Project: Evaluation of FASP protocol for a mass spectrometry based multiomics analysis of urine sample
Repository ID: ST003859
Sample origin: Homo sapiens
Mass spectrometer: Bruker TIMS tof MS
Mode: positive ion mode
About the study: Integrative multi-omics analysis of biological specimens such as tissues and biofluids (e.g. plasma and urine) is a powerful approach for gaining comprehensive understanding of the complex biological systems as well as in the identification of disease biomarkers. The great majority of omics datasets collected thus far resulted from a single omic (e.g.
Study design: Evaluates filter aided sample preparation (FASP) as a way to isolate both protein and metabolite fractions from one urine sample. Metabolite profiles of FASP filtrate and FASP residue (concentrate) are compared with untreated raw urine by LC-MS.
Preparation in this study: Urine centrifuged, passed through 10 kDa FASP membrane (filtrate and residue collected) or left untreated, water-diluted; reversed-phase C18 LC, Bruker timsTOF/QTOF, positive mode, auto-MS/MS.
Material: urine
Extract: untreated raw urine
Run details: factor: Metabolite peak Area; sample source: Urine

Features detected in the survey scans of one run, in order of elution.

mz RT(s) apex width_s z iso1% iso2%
327.126 130 4.6e3 4 1 24 -
213.120 130 2.0e3 5 - - -
116.069 130 1.9e3 6 - - -
219.095 130 1.8e3 7 - - -
260.121 130 1.8e3 4 - - -
245.110 130 4.3e3 5 1 19 -
247.162 131 2.4e3 5 - - -
391.104 131 2.4e3 5 - - -
221.119 131 2.3e3 5 - - -
320.093 131 2.2e3 8 1 22 -
370.068 131 2.1e3 6 - - -
259.089 131 2.0e3 6 - - -
216.139 131 2.0e3 7 - - -
255.130 132 2.3e3 8 - - -
226.067 132 2.1e3 16 - - -
211.115 132 2.0e3 5 - - -
283.136 132 8.6e3 6 1 18 -
182.078 132 5.0e3 5 1 15 -
300.104 132 2.3e3 5 - - -
241.078 132 1.9e3 8 - - -
160.131 133 9.1e3 6 1 13 -
227.100 133 3.7e3 7 - - -
233.146 133 2.4e3 5 - - -
86.095 133 2.2e3 9 - - -
248.146 133 8.6e3 6 1 11 -
228.095 133 7.0e3 7 - - -
697.109 133 3.4e3 10 - - -
58.064 133 2.6e3 10 - - -
1141.674 133 1.7e3 7 1 53 -
364.112 134 3.7e3 8 - - -
877.636 134 2.7e3 7 - - -
256.089 134 2.4e3 6 - - -
889.134 135 8.1e3 9 - - -
1057.160 135 7.5e3 9 1 49 17
175.021 135 7.0e3 14 - - -
865.135 135 4.7e3 9 1 44 14
186.073 135 4.5e3 9 - - -
673.111 135 4.1e3 9 1 32 11
230.110 135 3.5e3 6 - - -
141.039 135 3.3e3 11 - - -
1225.186 135 3.1e3 7 1 52 -
216.016 135 3.1e3 17 - - -
961.147 135 2.8e3 5 2 88 -
1045.160 135 2.6e3 6 2 92 -
204.084 135 4.7e3 11 - - -
53.013 135 4.3e3 8 - - -
505.086 135 3.8e3 9 1 29 -
721.108 135 3.4e3 9 - - -
129.016 135 3.0e3 17 - - -
1149.687 135 1.9e3 7 2 78 -
68.996 136 8.7e3 18 - - -
193.031 136 6.4e3 13 1 8 -
407.037 136 5.0e3 14 - - -
877.134 136 4.9e3 5 1 26 -
69.007 136 4.3e3 11 - - -
152.007 136 3.6e3 8 - - -
43.017 136 3.2e3 14 - - -
139.000 136 2.3e3 17 - - -
46.065 136 2.3e3 13 - - -
217.115 136 2.0e3 14 - - -
157.011 136 1.9e3 10 - - -
276.104 136 1.8e3 9 - - -
1158.198 136 1.7e3 7 1 47 -
529.084 136 3.6e3 9 - - -
890.137 136 3.2e3 10 1 30 -
169.049 136 2.9e3 8 - - -
274.088 136 2.9e3 12 1 12 -
147.026 136 2.4e3 11 - - -
1074.187 136 2.4e3 10 1 56 -
1242.212 136 1.9e3 9 - - -
402.082 137 4.4e3 10 - - -
149.044 137 3.2e3 7 - - -
259.162 137 2.8e3 8 - - -
322.072 137 2.7e3 12 - - -
411.145 137 2.4e3 9 - - -
70.039 137 1.8e3 14 - - -
714.136 137 1.8e3 12 - - -
238.068 137 1.7e3 13 - - -
246.130 138 2.0e3 7 - - -
114.053 139 3.0e3 13 - - -
157.059 139 1.8e3 7 - - -
378.084 140 5.8e3 12 - - -
245.073 140 4.0e3 13 - - -
305.070 140 2.6e3 7 - - -
420.192 140 6.2e3 10 1 22 -
329.068 140 5.9e3 7 1 14 -
426.057 140 4.2e3 14 1 21 -
408.044 140 2.1e3 13 - - -
247.089 140 1.8e3 7 - - -
84.043 141 5.4e3 16 - - -
241.126 141 2.2e3 11 - - -
364.058 141 1.9e3 12 - - -
158.042 141 1.8e3 6 - - -
273.080 142 2.2e3 5 - - -
196.069 143 6.7e3 9 1 11 -
134.043 143 5.1e3 10 1 7 -
121.038 143 4.5e3 9 1 11 -
291.078 143 3.6e3 9 - - -
213.120 143 3.4e3 11 - - -
131.051 143 2.5e3 13 - - -
387.193 143 1.7e3 8 1 20 -
393.977 143 5.2e3 13 1 17 -
437.967 143 5.1e3 21 - - -
240.131 143 3.2e3 6 - - -
615.026 143 1.9e3 10 - - -
214.079 144 4.3e3 9 - - -
313.060 144 3.5e3 10 - - -
438.973 144 3.0e3 13 - - -
162.074 144 2.4e3 13 - - -
84.080 144 2.1e3 12 - - -
360.135 145 8.5e3 10 1 17 -
409.014 145 2.4e3 10 1 22 -
204.131 145 5.1e3 11 1 15 -
227.136 146 3.2e3 23 1 23 -
116.069 146 3.1e3 13 - - -
204.030 146 2.0e3 23 - - -
300.113 146 1.9e3 6 - - -
245.092 146 5.9e3 11 - - -
318.125 147 3.2e3 16 - - -
147.074 148 3.4e3 11 - - -
345.135 148 2.4e3 13 - - -
223.017 149 5.8e3 20 1 16 13
288.067 149 2.0e3 24 - - -
220.116 150 9.8e3 17 - - -
232.145 150 3.6e3 14 - - -
186.019 152 3.1e3 41 - - -
230.183 152 5.3e3 16 1 14 -
344.086 153 2.0e3 16 1 27 -
250.034 154 7.2e3 37 - - -
248.146 154 2.6e3 14 - - -
273.141 154 2.3e3 19 1 25 -
203.119 155 3.7e3 32 - - -
158.126 156 2.6e3 52 - - -
170.054 156 3.1e3 15 - - -
148.059 156 1.9e3 13 - - -
160.106 157 2.4e3 13 1 13 -
302.093 157 2.2e3 15 - - -
230.110 159 4.5e3 17 1 15 -
317.076 159 3.5e3 19 - - -
184.105 160 2.6e3 16 - - -
112.038 160 2.3e3 18 - - -
182.126 161 2.0e3 9 - - -
201.084 162 6.6e3 19 1 12 -
302.081 162 2.5e3 20 - - -
159.074 164 3.5e3 15 - - -
114.053 165 1.8e3 11 - - -
240.092 166 3.0e3 17 - - -
218.110 167 9.6e3 19 - - -
259.100 167 2.8e3 18 - - -
127.059 169 1.9e3 14 - - -
220.125 171 2.8e3 19 - - -
463.161 171 4.1e3 25 - - -
370.167 171 2.9e3 11 - - -
211.141 171 1.8e3 17 - - -
342.143 172 5.2e3 20 - - -
229.170 172 4.8e3 25 - - -
159.147 173 3.4e3 16 - - -
231.157 173 2.9e3 58 - - -
86.095 173 2.2e3 10 - - -
300.104 173 3.2e3 18 - - -
208.060 176 2.5e3 17 - - -
170.090 177 2.3e3 13 - - -
173.053 178 2.3e3 10 1 19 -
543.099 179 2.4e3 19 - - -
199.080 180 7.1e3 19 1 13 -
153.039 180 4.0e3 13 1 12 -
361.203 180 1.9e3 11 1 26 -
71.059 181 3.3e3 40 - - -
156.062 181 3.2e3 14 1 15 -
203.046 181 3.0e3 18 - - -
221.061 181 2.5e3 25 1 19 -
242.063 181 2.4e3 17 - - -
50.014 181 1.7e3 15 - - -
380.151 182 2.9e3 17 1 28 -
249.050 184 5.6e3 17 1 27 -
132.100 184 3.5e3 14 - - -
91.053 185 4.2e3 13 1 7 -
119.047 185 2.3e3 22 - - -
123.042 185 2.8e3 17 - - -
53.038 185 2.1e3 18 - - -
51.022 185 2.0e3 9 - - -
165.052 186 7.9e3 17 - - -
147.042 186 1.8e3 15 - - -
136.074 187 7.0e3 19 - - -
53.001 187 1.8e3 10 - - -
261.141 187 2.5e3 16 - - -
387.182 189 5.1e3 24 - - -
220.117 190 2.7e3 13 - - -
116.069 190 2.5e3 23 - - -
288.115 190 9.6e3 29 - - -
408.047 191 3.8e3 28 1 21 -
197.003 191 2.7e3 30 - - -
270.104 191 3.4e3 29 - - -
426.057 192 2.4e3 20 - - -
376.123 194 2.5e3 19 - - -
289.118 194 1.8e3 20 - - -
237.083 195 1.9e3 21 - - -
503.144 195 2.1e3 9 - - -
271.136 198 9.1e3 18 - - -
196.080 199 3.2e3 20 - - -
